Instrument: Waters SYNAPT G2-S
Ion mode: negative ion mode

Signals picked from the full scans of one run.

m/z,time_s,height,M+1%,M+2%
359.202,449,1.2e3,-,-
269.173,449,1.2e3,-,-
183.138,449,1.2e3,-,-
347.202,449,1.1e3,-,-
393.167,449,7.5e2,-,-
243.878,449,3.4e2,-,-
261.848,449,3.1e2,-,-
111.009,449,2.2e2,-,-
257.174,453,7.6e2,-,-
279.156,453,5.9e2,-,-
377.228,453,5.3e2,-,-
365.229,453,2.7e2,-,-
179.054,453,2.0e2,-,-
361.219,458,1.5e3,-,-
473.263,458,1.2e3,-,-
209.153,458,9.4e2,-,-
197.154,458,8.5e2,-,-
459.289,458,5.6e2,-,-
242.941,458,4.1e2,-,-
183.012,458,3.3e2,-,-
102.971,458,1.9e2,-,-
225.067,461,1.6e3,-,-
425.249,461,1.4e3,-,-
281.620,461,7.5e2,-,-
471.289,461,5.6e2,-,-
378.914,461,3.1e2,-,-
497.301,461,2.5e2,-,-
279.612,465,1.1e3,45,-
473.270,465,7.3e2,-,-
285.113,465,5.0e2,-,-
339.160,465,4.4e2,-,-
485.304,465,4.1e2,-,-
172.957,465,1.9e2,-,-
483.288,469,7.4e2,-,-
241.180,469,6.5e2,-,-
379.207,469,4.5e2,-,-
343.209,469,4.0e2,-,-
373.222,469,3.7e2,-,-
423.233,469,3.3e2,-,-
385.219,469,3.0e2,-,-
143.935,469,2.7e2,-,-
213.012,469,2.4e2,-,-
600.216,473,4.1e2,-,-
309.203,473,3.0e2,-,-
473.305,473,2.5e2,-,-
520.900,473,2.0e2,-,-
200.880,473,1.9e2,-,-
195.912,481,6.4e2,-,-
114.934,481,5.6e2,-,-
118.933,481,2.4e2,-,-
310.930,481,1.6e2,-,-
435.198,489,1.3e3,-,-
266.151,489,4.1e2,-,-
187.096,489,2.7e2,-,-
290.117,489,2.5e2,-,-
254.923,489,1.3e2,-,-
285.204,493,5.2e2,-,-
327.212,493,1.5e2,-,-
148.918,493,1.4e2,-,-
411.234,497,4.2e2,-,-
100.926,497,3.5e2,-,-
381.226,497,2.2e2,-,-
398.885,497,1.8e2,-,-
437.209,501,3.5e2,-,-
311.219,501,2.7e2,-,-
341.104,501,1.6e2,-,-
275.024,506,2.1e2,-,-
144.045,506,1.6e2,-,-
118.927,509,6.1e2,-,-
274.882,509,4.5e2,-,-
174.863,514,3.1e2,-,-
180.898,514,1.7e2,-,-
351.213,514,1.5e2,-,-
473.274,517,1.7e2,-,-
309.150,521,6.2e2,-,-
157.931,521,3.3e2,-,-
355.189,521,2.1e2,-,-
307.191,525,1.4e3,22,-
194.905,525,9.5e2,-,-
407.181,525,5.4e2,-,-
313.234,525,5.3e2,-,-
102.949,525,4.0e2,-,-
240.908,525,2.2e2,-,-
478.840,525,1.8e2,-,-
104.929,525,1.7e2,-,-
117.928,529,1.6e3,-,-
371.238,529,1.5e3,-,-
343.245,529,9.5e2,-,-
396.886,529,5.1e2,-,-
365.229,529,2.9e2,-,-
181.071,529,2.0e2,-,-
146.924,534,3.9e2,-,-
353.194,534,3.1e2,-,-
187.941,537,5.5e2,-,-
353.197,537,3.9e2,-,-
150.915,537,3.2e2,-,-
149.995,537,2.2e2,-,-
262.911,537,1.6e2,-,-
183.012,542,8.1e2,-,-
192.928,542,7.6e2,-,-
365.135,542,6.7e2,-,-
344.866,542,2.8e2,-,-
421.223,542,2.3e2,-,-
309.170,545,6.8e2,-,-
258.912,545,4.8e2,-,-
367.241,549,1.0e3,-,-
328.900,549,6.7e2,-,-
146.938,549,5.9e2,-,-
303.195,549,2.8e2,-,-
180.066,549,2.4e2,-,-
330.895,553,4.3e2,-,-
398.881,553,2.6e2,-,-
297.240,557,7.3e2,-,-
194.924,557,3.6e2,-,-
478.847,557,3.3e2,-,-
490.800,557,2.0e2,-,-
293.176,562,1.2e3,22,-
190.927,562,1.0e3,-,-
394.885,562,5.5e2,-,-
260.913,562,4.1e2,-,-
172.990,562,3.6e2,-,-
410.856,562,3.2e2,-,-
510.783,562,3.1e2,-,-
249.961,562,3.1e2,-,-
294.827,562,2.9e2,-,-
397.223,562,2.8e2,-,-
102.950,565,4.8e2,-,-
134.061,565,3.6e2,-,-
212.001,565,2.7e2,-,-
832.641,565,2.0e2,-,-
326.900,570,7.1e2,-,-
342.871,570,6.0e2,-,-
377.266,570,4.5e2,-,-
367.902,570,3.4e2,-,-
216.853,570,3.0e2,-,-
578.771,570,3.0e2,-,-
323.164,570,2.8e2,-,-
308.914,570,2.8e2,-,-
734.650,570,2.2e2,-,-
195.903,570,1.8e2,-,-
620.838,573,7.7e2,-,-
238.834,573,7.3e2,-,-
231.931,573,6.0e2,-,-
258.913,573,5.9e2,-,-
374.818,573,3.5e2,-,-
832.655,573,3.4e2,-,-
290.856,573,3.2e2,-,-
848.716,573,3.2e2,-,-
299.915,573,2.8e2,-,-
222.839,573,2.4e2,-,-
184.916,573,2.4e2,-,-
118.932,573,2.2e2,-,-
630.790,573,2.1e2,-,-
136.892,577,7.4e2,-,-
536.875,577,7.4e2,-,-
191.019,577,6.9e2,-,-
271.226,577,5.4e2,-,-
377.269,577,5.4e2,-,-
115.949,577,3.7e2,-,-
526.757,577,3.5e2,-,-
392.873,577,3.1e2,-,-
562.799,577,3.0e2,-,-
111.009,577,2.9e2,-,-
838.674,577,2.6e2,-,-
606.713,577,2.3e2,-,-
626.694,577,2.2e2,-,-
340.200,582,1.1e3,-,-
772.778,582,9.1e2,-,-
600.755,582,6.2e2,-,-
431.186,582,5.3e2,-,-
830.650,582,5.0e2,-,-
728.707,582,4.9e2,-,-
826.633,582,3.6e2,-,-
526.847,582,3.1e2,-,-
662.726,582,3.1e2,-,-
381.227,585,1.4e3,25,-
696.762,585,3.5e2,-,-
684.715,585,3.5e2,-,-
706.792,585,3.4e2,-,-
789.760,585,2.5e2,-,-
782.733,585,2.3e2,-,-
254.809,585,2.2e2,-,-
200.858,590,1.2e3,-,-
506.781,590,5.8e2,-,-
542.820,590,5.3e2,-,-
604.861,590,4.8e2,-,-
358.842,590,3.9e2,-,-
762.663,590,3.7e2,-,-
544.818,590,3.1e2,-,-
154.946,590,3.1e2,-,-
438.792,590,2.9e2,-,-
260.916,590,2.7e2,-,-
180.899,590,2.7e2,-,-
280.987,590,2.5e2,-,-
102.957,594,1.3e3,-,-
306.916,594,6.9e2,-,-
410.859,594,4.7e2,-,-
170.943,594,4.0e2,-,-
594.742,594,3.2e2,-,-
374.902,594,3.2e2,-,-
650.690,594,2.7e2,-,-
213.036,594,2.6e2,-,-
800.684,594,2.3e2,-,-
469.895,594,1.9e2,-,-
796.701,598,6.6e2,-,-
452.915,598,5.4e2,-,-
184.863,598,4.6e2,-,-
324.886,598,4.5e2,-,-
426.831,598,4.5e2,-,-
142.928,598,4.0e2,-,-
231.930,598,3.9e2,-,-
424.819,598,3.9e2,-,-
714.740,598,3.8e2,-,-
804.648,598,3.7e2,-,-
846.618,598,3.4e2,-,-
837.669,598,3.3e2,-,-
129.936,598,3.2e2,-,-
442.801,598,3.1e2,-,-
832.734,598,2.6e2,-,-
756.802,602,5.0e2,-,-
350.891,602,4.3e2,-,-
408.847,602,4.2e2,-,-
798.700,602,4.1e2,-,-
333.920,602,3.9e2,-,-
433.183,602,3.6e2,-,-
678.791,602,3.4e2,-,-
632.720,602,3.3e2,-,-
520.900,602,3.0e2,-,-
460.861,602,2.3e2,-,-
401.905,602,2.0e2,-,-
101.934,606,8.4e2,-,-
794.696,606,7.8e2,-,-
448.813,606,5.8e2,-,-
814.672,606,5.1e2,-,-
102.933,606,4.2e2,-,-
240.927,606,4.1e2,-,-
389.155,606,4.1e2,-,-
653.781,606,3.5e2,-,-
774.625,606,2.9e2,-,-
137.024,606,2.5e2,-,-
137.965,606,2.3e2,-,-
704.792,610,1.1e3,-,-
539.036,610,6.4e2,-,-
474.833,610,6.4e2,-,-
660.720,610,4.5e2,-,-
534.786,610,3.5e2,-,-
830.735,610,3.3e2,-,-
764.744,610,3.0e2,-,-
510.789,610,2.6e2,-,-
209.078,610,2.3e2,-,-
836.661,614,8.0e2,-,-
296.869,614,6.5e2,-,-
712.735,614,5.9e2,-,-
554.846,614,5.0e2,-,-
790.738,614,4.2e2,-,-
532.770,614,4.2e2,-,-
841.642,614,1.9e2,-,-
423.319,619,1.3e3,-,-
658.726,619,9.2e2,-,-
256.901,619,5.1e2,-,-
800.631,619,3.1e2,-,-
646.751,619,2.8e2,-,-
698.764,619,2.8e2,-,-
308.912,619,2.5e2,-,-
808.723,619,2.5e2,-,-
812.662,622,5.4e2,-,-
800.703,622,3.7e2,-,-
570.826,622,3.5e2,-,-
772.684,622,3.0e2,-,-
196.023,622,2.6e2,-,-
594.745,622,2.0e2,-,-
790.749,627,6.8e2,-,-
786.663,627,4.8e2,-,-
476.833,627,4.6e2,-,-
706.787,627,4.2e2,-,-
840.769,627,3.8e2,-,-
585.795,627,3.5e2,-,-
774.775,627,3.4e2,-,-
578.769,627,3.2e2,-,-
485.867,627,3.1e2,-,-
312.833,627,2.7e2,-,-
250.962,627,2.5e2,-,-
620.834,630,1.2e3,-,-
212.910,630,8.5e2,-,-
762.748,630,5.1e2,-,-
340.860,630,4.8e2,-,-
842.763,630,3.5e2,-,-
730.702,630,3.2e2,-,-
774.784,630,2.7e2,-,-
115.949,630,2.5e2,-,-
518.803,634,7.0e2,-,-
328.806,634,6.6e2,-,-
104.954,634,5.6e2,-,-
220.953,634,5.2e2,-,-
694.764,634,4.9e2,-,-
848.703,634,4.2e2,-,-
517.805,634,3.5e2,-,-
296.960,634,2.2e2,-,-
114.949,639,1.4e3,-,-
145.924,639,1.0e3,-,-
158.938,639,7.7e2,-,-
702.700,639,6.1e2,-,-
728.709,639,6.1e2,-,-
237.943,639,4.8e2,-,-
349.895,639,4.6e2,-,-
746.682,639,4.4e2,-,-
508.778,639,4.2e2,-,-
344.873,639,4.0e2,-,-
590.744,639,3.6e2,-,-
212.918,639,3.6e2,-,-
762.653,639,2.6e2,-,-
553.850,639,2.4e2,-,-
548.747,639,2.1e2,-,-
740.738,639,2.1e2,-,-
642.752,642,8.2e2,-,-
710.736,642,7.5e2,-,-
213.037,642,3.8e2,-,-
141.923,642,3.2e2,-,-
135.895,642,3.1e2,-,-
662.731,642,2.9e2,-,-
828.685,642,2.4e2,-,-
802.642,642,2.4e2,-,-
771.693,642,2.2e2,-,-
154.947,642,1.9e2,-,-
418.874,647,6.9e2,-,-
722.764,647,6.9e2,-,-
753.712,647,4.3e2,-,-
450.819,647,4.0e2,-,-
128.036,647,3.4e2,-,-
201.857,647,2.8e2,-,-
192.971,647,2.3e2,-,-
506.778,651,5.9e2,-,-
244.974,651,5.3e2,-,-
125.929,651,4.5e2,-,-
569.826,651,3.9e2,-,-
653.789,651,3.2e2,-,-
187.097,651,3.0e2,-,-
737.744,651,3.0e2,-,-
768.679,655,1.2e3,-,-
406.848,655,7.8e2,-,-
590.736,655,6.0e2,-,-
756.713,655,4.1e2,-,-
550.754,655,3.7e2,-,-
618.747,655,2.6e2,-,-
672.846,655,2.6e2,-,-
811.673,655,1.8e2,-,-
466.801,655,1.8e2,-,-
576.763,659,6.5e2,-,-
644.749,659,5.7e2,-,-
142.945,659,3.7e2,-,-
742.683,662,7.7e2,-,-
758.657,662,5.1e2,-,-
542.824,662,4.9e2,-,-
179.055,662,3.4e2,-,-
414.853,662,2.6e2,-,-
802.692,662,2.6e2,-,-
656.778,662,2.5e2,-,-
839.712,662,2.4e2,-,-
181.976,662,2.2e2,-,-
234.969,662,1.9e2,-,-
738.743,667,9.0e2,-,-
716.675,667,5.1e2,-,-
730.711,667,4.6e2,-,-
249.962,667,4.0e2,-,-
769.693,667,2.2e2,-,-
322.889,671,8.0e2,-,-
844.616,671,6.4e2,-,-
784.645,671,4.7e2,-,-
240.929,671,3.7e2,-,-
841.679,671,3.3e2,-,-
846.621,671,2.8e2,-,-
832.642,671,2.4e2,-,-
282.903,675,7.2e2,-,-
412.859,675,5.4e2,-,-
548.755,675,4.9e2,-,-
622.830,675,3.7e2,-,-
202.927,675,3.3e2,-,-
506.781,679,6.6e2,-,-
422.821,679,6.4e2,-,-
425.252,679,5.4e2,-,-
428.833,679,3.5e2,-,-
382.837,679,3.0e2,-,-
186.917,679,2.9e2,-,-
151.011,679,2.8e2,-,-
814.678,679,2.7e2,-,-
776.630,679,2.7e2,-,-
617.738,679,2.2e2,-,-
816.615,679,1.8e2,-,-
279.161,684,1.2e3,-,-
700.700,684,8.2e2,-,-
710.738,684,7.5e2,-,-
674.697,684,5.7e2,-,-
183.011,684,5.6e2,-,-
433.853,684,4.9e2,-,-
402.902,684,4.0e2,-,-
648.763,684,3.6e2,-,-
816.675,684,3.5e2,-,-
184.863,684,3.1e2,-,-
212.001,684,2.6e2,-,-
650.696,684,1.8e2,-,-
